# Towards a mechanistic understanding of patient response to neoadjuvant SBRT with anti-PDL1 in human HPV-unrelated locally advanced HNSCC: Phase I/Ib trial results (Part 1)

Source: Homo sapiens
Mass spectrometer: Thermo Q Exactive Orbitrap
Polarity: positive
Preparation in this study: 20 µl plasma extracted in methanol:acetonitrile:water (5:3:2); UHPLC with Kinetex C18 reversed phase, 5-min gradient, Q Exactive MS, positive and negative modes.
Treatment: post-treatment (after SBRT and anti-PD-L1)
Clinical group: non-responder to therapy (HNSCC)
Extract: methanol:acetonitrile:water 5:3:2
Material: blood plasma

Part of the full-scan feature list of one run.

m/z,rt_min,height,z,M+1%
167.082,2.43,8.2e3,-,-
831.568,2.43,7.8e3,-,-
70.066,2.44,4.8e4,-,-
135.003,2.44,1.2e4,-,-
227.154,2.44,1.2e4,-,-
763.595,2.44,1.2e4,-,-
283.263,2.45,2.5e4,-,-
121.975,2.45,1.4e4,-,-
178.081,2.45,1.3e4,-,-
833.584,2.45,1.1e4,-,-
346.009,2.45,9.8e3,-,-
248.059,2.45,9.5e3,-,-
127.074,2.45,9.5e3,-,-
216.124,2.45,8.4e3,-,-
170.117,2.45,1.6e4,-,-
278.248,2.45,1.0e4,-,-
132.003,2.45,8.9e3,-,-
118.065,2.45,8.4e3,-,-
192.088,2.46,1.1e4,-,-
269.107,2.46,9.8e3,-,-
114.079,2.46,7.3e3,-,-
123.056,2.47,1.6e5,-,-
87.092,2.47,1.1e5,-,-
131.053,2.47,1.4e4,-,-
158.081,2.47,1.2e4,-,-
103.087,2.47,1.2e4,-,-
73.077,2.47,1.2e4,-,-
131.534,2.47,1.1e4,-,-
89.035,2.47,1.0e4,-,-
115.070,2.47,1.0e4,-,-
224.067,2.47,7.9e3,-,-
132.066,2.47,8.0e3,-,-
151.070,2.47,7.7e3,-,-
140.126,2.47,6.9e3,-,-
150.128,2.48,8.3e3,-,-
107.048,2.48,7.1e3,-,-
172.133,2.49,1.7e4,-,-
106.040,2.49,8.7e3,-,-
83.081,2.49,2.4e4,-,-
180.113,2.49,1.0e4,-,-
